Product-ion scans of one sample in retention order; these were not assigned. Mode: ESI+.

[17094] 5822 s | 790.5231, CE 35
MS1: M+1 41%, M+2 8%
mz,intensity
772.338,999
754.328,752
632.418,397
654.419,332
614.488,282
631.745,268
672.165,189
613.519,157
736.323,119
491.437,93
773.284,64

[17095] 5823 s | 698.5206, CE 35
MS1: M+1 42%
mz,intensity
681.391,999
664.098,537
629.624,324
509.385,288
584.143,282
625.807,240
471.228,227
602.652,216
391.299,215
443.305,201
596.279,193
499.121,180
646.444,178
628.847,173
331.061,173
664.745,167
601.515,165
447.059,159

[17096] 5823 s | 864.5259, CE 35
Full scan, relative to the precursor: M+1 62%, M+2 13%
mz,intensity
847.293,999
743.378,341
639.340,59
551.595,50
846.662,47
703.586,45
741.298,42
329.251,38
477.217,35
353.190,34
593.365,34
441.181,31

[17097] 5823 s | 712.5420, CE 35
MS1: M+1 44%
mz,intensity
546.528,999
561.454,552
696.843,538
628.490,497
543.444,489
629.575,323
506.494,313
661.451,312
547.591,312
643.249,255
545.693,217
697.582,216
523.491,199
646.654,195
579.465,192
507.401,186
564.213,172
423.206,166

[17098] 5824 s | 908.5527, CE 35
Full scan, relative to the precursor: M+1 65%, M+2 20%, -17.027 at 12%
mz,intensity
892.225,999
788.237,453
787.575,200
478.036,98
865.647,76
596.654,64
788.864,47
601.402,33
638.341,31

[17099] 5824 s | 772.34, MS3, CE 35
mz,intensity
631.480,999
754.176,325
613.542,87
736.668,75
351.181,72
754.973,57
614.454,51
632.319,49
370.413,36
676.408,34

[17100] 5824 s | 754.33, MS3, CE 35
mz,intensity
613.630,999
736.525,60

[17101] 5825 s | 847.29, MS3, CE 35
mz,intensity
743.659,999
637.361,367
353.271,346
828.877,271
329.212,193
401.573,138
477.295,133
755.312,131
313.330,97
699.743,95
717.205,87

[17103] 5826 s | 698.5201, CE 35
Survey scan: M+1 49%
mz,intensity
681.406,999
664.339,698
511.557,538
601.487,229
629.605,225
405.333,209
619.887,208
506.966,201
443.427,201
613.725,171
316.966,158
512.489,148
614.731,118
682.559,89
373.153,83
586.461,77
653.389,75
328.898,75

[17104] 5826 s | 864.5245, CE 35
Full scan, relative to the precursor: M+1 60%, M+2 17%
mz,intensity
847.265,999
743.332,582
329.264,100
639.341,58
477.327,54
699.397,51
533.318,47
655.375,43
373.270,33

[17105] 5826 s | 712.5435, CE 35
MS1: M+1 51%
mz,intensity
546.174,999
661.191,695
579.426,614
561.290,614
647.446,571
671.692,530
646.258,529
629.561,519
529.631,431
546.777,410
522.063,403
506.503,402
449.258,372
625.489,364
349.194,355
447.311,328
487.497,328
547.710,325

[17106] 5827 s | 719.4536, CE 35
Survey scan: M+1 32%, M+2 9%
mz,intensity
593.552,999
589.588,788
563.614,651
619.518,403
391.072,276
588.472,211
701.449,192
605.749,175
635.492,170
618.685,156
518.518,124
577.745,102
493.510,101
463.391,97
351.237,91
545.303,89
479.255,87
687.818,79

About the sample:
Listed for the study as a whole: food metagenome, blank sample
MS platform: LTQ-FT (Thermo Fisher Scientific)
Run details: food: Tofu; organism: food metagenome
Study: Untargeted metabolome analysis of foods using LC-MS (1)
